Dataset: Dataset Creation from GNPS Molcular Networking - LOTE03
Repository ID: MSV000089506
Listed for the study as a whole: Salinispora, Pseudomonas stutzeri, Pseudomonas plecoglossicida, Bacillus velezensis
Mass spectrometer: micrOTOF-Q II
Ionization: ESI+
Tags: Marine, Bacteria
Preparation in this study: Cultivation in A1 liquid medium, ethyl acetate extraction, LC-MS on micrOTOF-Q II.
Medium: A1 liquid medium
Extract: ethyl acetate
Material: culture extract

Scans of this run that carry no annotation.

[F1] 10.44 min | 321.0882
strong (>30%): 321.0872
medium (5-30%): 118.0595 258.0778 259.0851 277.0901 303.0791
weak (<5%): 91.0483 92.0481 103.0469 104.0435 115.0572 117.0563 119.0625 120.0714 128.0494 130.0621 146.0615 257.0765 260.0857 275.0955 276.0851 278.0999 284.0583 285.0702 286.0550 289.0939 295.0952 304.0874 305.0827 319.1605

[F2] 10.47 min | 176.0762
strong (>30%): 103.0508 130.0640
medium (5-30%): 102.0414 131.0661
weak (<5%): 104.0511 117.0551

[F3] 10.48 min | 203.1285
strong (>30%): 115.0521 117.0594 144.0812
medium (5-30%): 91.0479 116.0557 118.0633 128.0513 143.0729 145.0833
weak (<5%): 103.0498 127.0514 142.0632 155.0605

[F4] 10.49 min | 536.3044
strong (>30%): 536.3015
medium (5-30%): 333.1223 518.2889
weak (<5%): 105.0673 119.0807 130.0596 131.0699 158.0755 264.1026 266.1153 272.0999 292.1296 299.1834 327.1911 328.2082 332.1599 334.1294 335.1528 337.0950 337.2191 339.1575 341.1315 360.1916 361.1689 365.1750 372.1288 376.2446 440.2561 458.2654 482.2757 492.3089 500.2710 501.2814 516.1879 519.3025 520.3065

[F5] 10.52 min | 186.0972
strong (>30%): 115.0527 116.0627 117.0579
medium (5-30%): 89.0377 91.0568 92.1211 102.0441 103.0674 112.0124 113.0272 114.0701 118.0617 121.0716 126.0402 130.1612 139.0519 140.0427 142.0630 157.9176
weak (<5%): 115.8771 127.0242 144.0940 168.9758

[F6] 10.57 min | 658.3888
strong (>30%): 462.2628 478.2755 488.3067 489.3214 490.2947 491.2899 637.2438 638.2520 639.2607
medium (5-30%): 273.1444 282.1663 308.1391 315.1849 347.2289 367.2150 379.1357 388.1934 419.2609 433.2707 454.2189 456.2255 459.1367 463.2577 470.3063 474.2714 477.2861 484.1959 486.1188 490.0933 503.3728 506.3348 507.3277 622.3640 640.3480 641.3702 656.2562

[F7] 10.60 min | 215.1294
strong (>30%): 91.0437 115.0491 117.0535 121.0737 130.0592
medium (5-30%): 55.8981 95.0817 98.0936 99.0474 101.0321 108.0713 109.0761 116.0592 120.0465 122.0677 128.0681 139.0724 139.1286 140.0497 140.1474 158.1013 170.1763 197.8939

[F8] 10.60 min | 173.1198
strong (>30%): 103.0505 130.0642
medium (5-30%): 77.0256 102.0468 104.0430 117.0621 128.0523
weak (<5%): 99.9876 106.0536 114.0655

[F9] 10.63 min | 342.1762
strong (>30%): 314.1860
medium (5-30%): 129.0720 130.0595 279.1176 284.0875 285.1054 294.1255 297.1513 298.1499 315.1855 324.1646 325.1149 340.1562
weak (<5%): 98.0897 106.0864 115.0534 118.0631 131.0724 144.0887 276.1097 278.1456 295.1335 296.1536 309.1549 313.1811 323.1068 326.1046 327.0959

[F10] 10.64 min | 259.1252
strong (>30%): 259.1218
medium (5-30%): 154.0634
weak (<5%): 90.0453 91.0452 95.0787 96.0383 102.0376 105.0341 107.0550 109.0560 113.0308 115.0568 116.1410 118.0635 120.0617 121.0611 122.0841 123.0620 127.0462 128.0540 130.0648 131.0120 137.0694 143.0695 144.0459 155.0634 180.0722 181.1528 188.8959 241.1902 246.0928 255.0797 256.0955 257.1109

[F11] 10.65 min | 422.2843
strong (>30%): 378.1513
medium (5-30%): 282.1257 300.1312 379.1589 380.1547 386.2544 404.1470 404.2586 420.1857
weak (<5%): 283.1138 290.1592 405.2556 406.2702

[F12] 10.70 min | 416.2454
strong (>30%): 416.2444
medium (5-30%): 384.1156 414.3316
weak (<5%): 91.0439 117.0670 118.0641 121.0693 132.0801 273.1288 280.1097 281.0834 283.1264 285.1017 286.0895 300.1050 326.1366 328.1388 329.0991 332.1239 333.1394 338.1209 340.1363 346.1338 352.1808 354.1402 357.1232 358.1039 362.2009 380.1963 384.2579 385.1088 396.1546 398.1375 400.1380 401.1362 414.1581

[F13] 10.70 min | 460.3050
strong (>30%): 432.3066 460.3065
medium (5-30%): 98.0913 137.0146 256.0082 282.1768 308.1593 416.3218 418.2039 433.3062 458.2053
weak (<5%): 103.0532 113.0602 300.1673 303.1318 309.0235 309.1546 319.1766 322.0727 324.1100 326.0396 327.0390 328.1355 342.2881 368.0457 373.1648 396.1117 417.3279 419.2185 429.1455 432.4759 440.1934 441.2104 444.1721 445.1422 445.3060

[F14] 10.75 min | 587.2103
strong (>30%): 587.2136
medium (5-30%): 306.1077 316.1214 317.1404 343.0131 382.0408 396.0390 585.2328
weak (<5%): 254.0823 267.0941 269.0157 282.1009 284.1364 291.0849 295.1478 298.0866 299.2192 307.1195 313.1039 329.1026 335.1005 342.0166 356.0907 372.1213 373.0755 374.1830 378.1079 386.0312 398.1435 410.1524 424.0342 457.1207 471.1286 474.2702 484.1472 572.1982

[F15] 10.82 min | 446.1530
strong (>30%): 386.1285 387.1336 446.1472
medium (5-30%): 388.1379
weak (<5%): 358.1334 444.2855

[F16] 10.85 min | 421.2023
strong (>30%): 272.0919 378.1511
medium (5-30%): 105.0616 273.0910 357.1524 379.1583 380.1506 419.1497 419.2345
weak (<5%): 91.0520 106.0643 115.0517 118.0572 139.0385 270.0895 287.0896 288.0554 291.0967 315.1304 331.1159 344.2263 372.1249 385.2396 391.2574 406.1785

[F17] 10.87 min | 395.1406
strong (>30%): 261.1196 377.1169
medium (5-30%): 103.0479 107.0455 108.0508 120.0750 130.0652 174.0598 257.0919 262.1427 265.0956 268.0621 287.1233 289.1235 308.1067 335.1450 349.1199 350.1184 359.1544 376.1411 378.1252 379.1606 380.1263 393.1718
weak (<5%): 101.0640 129.0542 172.0327 276.0779 278.1280 285.1122 288.1367 295.0888 328.1241 333.1263 361.1662 364.1322

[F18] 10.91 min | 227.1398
strong (>30%): 98.9814 103.0529 106.0694 107.0332 110.0603 111.0687 112.0250 113.0219 114.0308 119.0438 136.1110 158.0797
medium (5-30%): 91.0211 101.1174 105.0624 107.1165 107.9711 108.0958 116.0610 117.0300 165.8041 206.2129

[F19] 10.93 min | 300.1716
strong (>30%): 103.0483 105.0692 130.0627
medium (5-30%): 115.0520 131.0654 132.0801 265.1403 285.1527 298.1175
weak (<5%): 102.0389 103.9166 104.0490 107.0516 109.0720 119.0747 120.0496 124.0383 125.0399 125.0992 133.0780 144.0816 162.0518 187.8998 263.0903 283.1634

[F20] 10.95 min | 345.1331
strong (>30%): 285.1146 327.1221
medium (5-30%): 105.0600 110.0665 115.0560 120.0424 253.1103 267.0991 275.1986 277.0870 286.1105 287.1149 295.0908 297.1255 298.1242 300.1261 309.1213 325.1107 328.1441 343.1488 345.1311
weak (<5%): 97.0383 98.9817 108.0939 133.1062 134.0405 271.1473 276.0916 281.0970 291.1870 299.1105 301.1471 304.0831 308.0744 313.1194 316.1858

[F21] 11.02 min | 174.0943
strong (>30%): 96.0345 103.0527 128.0660 130.0640
medium (5-30%): 47.9923 95.0728 95.8925 99.0176 99.0847 101.0149 102.0383 104.9801 113.0163 115.0462 126.0352 145.8319
weak (<5%): 95.9653 128.9752 172.0348

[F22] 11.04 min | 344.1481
strong (>30%): 91.0531 106.0447 112.0601 115.0452 117.0382 120.0459 268.0837 271.0863 275.2031 281.0853 282.0911 285.1131 286.0914 291.1812 297.1272 309.1255 311.1150 316.1135 325.1131 327.1287 328.1108 342.1368
medium (5-30%): 94.0657 101.0578 105.0417 114.0955 118.0583 123.1162 128.0837 168.1001 269.1071 272.0905 273.1733 278.0993 280.1240 284.0695

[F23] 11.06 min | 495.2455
strong (>30%): 495.2391
medium (5-30%): 105.0765 107.0334 119.0624 124.0733 130.0633 137.0608 138.1548 257.1094 279.0639 284.1257 285.0800 287.1031 293.1246 297.1154 300.0806 303.1044 315.0732 323.1150 329.1201 335.1392 343.0420 348.1273 353.1441 357.1837 359.0984 362.1704 378.1411 390.1688 404.1101 407.3010 408.0543 475.2125 476.1349 479.2980 493.2287

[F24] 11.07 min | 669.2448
strong (>30%): 669.2408
medium (5-30%): 430.1609 431.1516 667.3389
weak (<5%): 270.1296 279.1451 304.1357 305.0400 316.1044 317.1196 323.0434 325.1595 333.2026 344.0507 350.2017 361.1169 362.0864 367.1979 368.1899 371.1377 376.0907 378.1052 380.1042 387.0950 394.1784 398.1613 399.1465 404.1803 415.1886 432.1513 433.1671 450.1964 505.1512 649.2152 651.2302 652.2286

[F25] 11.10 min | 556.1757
strong (>30%): 309.0928 369.1074 381.1054 382.1131
medium (5-30%): 134.0522 256.1008 281.1212 308.1235 313.1095 320.0820 325.0753 330.1657 331.0992 337.1075 352.1165 355.1589 356.4005 363.0909 366.1085 370.1143 371.1631 372.1813 373.1855 401.0999 403.1248 422.1964 465.1478 468.1128 485.1064 523.2962 537.1763 538.1720 553.1987 553.3345 554.2351 554.3760

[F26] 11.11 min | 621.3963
strong (>30%): 275.0936 313.1054 322.1317 605.2545 619.2725
medium (5-30%): 106.0572 107.0405 133.0740 185.0511 261.0962 266.0901 276.1120 291.2388 298.0971 300.1440 307.1048 308.0994 309.0737 317.0840 321.1375 333.0735 342.0533 349.1231 368.0849 372.1852 390.2372 414.1784 420.1197 435.1812 470.3376 471.1658 484.1744 488.3283 586.1747 602.2247 606.2413

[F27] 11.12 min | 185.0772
strong (>30%): 103.0500 113.0366 114.0343 115.0479 130.0610 140.0494
medium (5-30%): 89.0337 102.0423 104.0529 141.0533 167.0628
weak (<5%): 88.0106 116.0593 129.0553 131.0659 132.0503 157.0979 158.0687

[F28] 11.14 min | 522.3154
strong (>30%): 522.3210
medium (5-30%): 130.0628 391.1280 392.1336 504.3063 520.2947
weak (<5%): 105.0626 118.0629 131.0692 253.0878 314.1437 336.1146 355.1151 368.1507 393.1319 468.2870 476.3069 486.3103 505.2885

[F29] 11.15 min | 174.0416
strong (>30%): 102.0411 103.0482 131.0608
medium (5-30%): 95.9850 101.0169 104.0465 109.0992 110.0587 114.0174 115.0482 129.0440 130.0825 174.0406
weak (<5%): 117.9158 126.1578

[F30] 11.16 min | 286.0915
strong (>30%): 284.1113
medium (5-30%): 91.0496 95.0008 97.0564 99.0423 100.1149 103.0474 104.0543 107.0946 108.0396 115.0504 118.0557 121.0755 125.9962 126.0923 134.0516 137.0508 168.0600 255.1512 256.1008 257.0968 258.0881 268.0969 269.0315 269.1407 270.1030 282.1039 283.9614
weak (<5%): 106.0625 130.0660 138.0178 144.0818 203.1531 280.0709 283.1292 283.8276

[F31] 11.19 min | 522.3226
strong (>30%): 520.3033 522.3192
medium (5-30%): 130.0654 391.1283 392.1372
weak (<5%): 103.0477 105.0656 106.0615 118.0633 131.0661 253.1020 265.0991 310.1334 311.1250 345.1453 355.1181 367.1287 368.1550 369.1568 385.1242 393.1399 468.2937 483.1071 486.3208 504.2941 505.3070 519.2542

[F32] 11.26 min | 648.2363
strong (>30%): 411.1658 630.2202 631.2200
medium (5-30%): 265.0156 323.0799 326.1421 340.0913 341.0781 378.1287 393.1967 412.1607 632.2128 648.2458
weak (<5%): 129.1400 266.0140 282.1715 283.0403 320.0681 324.0634 338.1154 347.1508 349.0411 355.0786 367.2162 379.1267 384.1303 390.2666 413.1636 471.1473 494.2064 646.1965

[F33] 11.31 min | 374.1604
strong (>30%): 117.0296 145.0291 325.1052
medium (5-30%): 98.0521 105.0640 131.0365 134.0336 135.0390 141.0993 177.0547 261.0801 273.0976 285.1105 291.1903 296.1420 305.1739 307.1656 309.2035 310.1475 311.1136 313.1337 323.0755 327.1756 328.1519 329.1384 330.1617 333.1082 337.1554 340.1684 341.1161 354.2096 355.1298 356.1462 357.1703 358.2225 372.1536

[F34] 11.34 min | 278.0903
strong (>30%): 260.0747 261.0723
medium (5-30%): 103.0465 262.0744
weak (<5%): 93.0721 97.0012 105.0643 117.0554 133.0676 147.0327 149.0233 276.1164

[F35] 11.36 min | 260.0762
strong (>30%): 91.0471 96.0613 98.0589 103.0474 104.0597 105.0779 106.0732 110.0838 115.0543 116.0871 117.0614 119.0450 120.0748 121.0747 128.0400 129.0426 143.0538 144.0786 172.1758 241.1262 244.0632
medium (5-30%): 97.0610 100.1084 103.1136 103.9448 107.9505 126.0364 127.0520 211.0278

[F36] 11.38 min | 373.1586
strong (>30%): 355.1387 356.1452 373.1547
medium (5-30%): 130.0634 325.1071 327.1424 328.1608 357.1475 371.1309
weak (<5%): 105.0746 118.0677 121.0513 261.0607 310.1324 321.0706 324.1500 329.1075 337.2896

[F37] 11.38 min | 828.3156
strong (>30%): 393.2163 394.2109 828.3103
medium (5-30%): 120.0543 137.0185 275.0791 282.1772 308.1603 309.2000 322.1138 348.1850 349.1781 350.1499 355.0950 363.1685 365.1669 371.2310 376.1702 378.1185 380.1817 401.2054 418.1888 420.2619 439.2546 444.1964 462.1520 501.2253 512.2330 513.2470 529.2258 530.2501 532.2597 558.2885 693.3491 700.2425 811.2885

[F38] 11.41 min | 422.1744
strong (>30%): 284.1423 296.1367
medium (5-30%): 105.0666 115.0656 130.0563 131.0628 268.1003 269.0767 271.1299 275.1832 276.0818 285.1412 290.1650 297.1505 316.1734 335.0869 349.2148 360.1466 367.2300 387.2784 388.1295 389.1657 399.1629 403.1681 405.1473 409.2665 420.2070
weak (<5%): 109.0822 139.0280 148.1661 271.0130 279.1207 295.0935 302.1457 390.2624 402.2318

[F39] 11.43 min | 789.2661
strong (>30%): 771.2535 772.2604
medium (5-30%): 271.0289 272.0227 277.1174 294.1426 328.0848 329.0838 365.2184 773.2527 789.2581
weak (<5%): 98.0902 282.1916 321.1998 342.0908 348.1943 349.1963 386.1365 399.1570 484.2019 501.2352 502.2361 552.2059 772.5260 774.2545

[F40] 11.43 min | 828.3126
strong (>30%): 282.1766 393.2150 394.2130 828.3094
medium (5-30%): 263.1353 265.1671 283.1817 308.1687 309.1776 348.1856 349.1790 365.2135 368.1529 376.1953 377.2779 383.1084 392.1557 395.2095 401.1931 418.1915 419.1920 423.2895 494.2619 495.2211 508.3000 512.2529 513.2692 529.2212 530.2289 556.2660 590.0281 648.2662 677.5615 692.2850 693.2792 699.5071
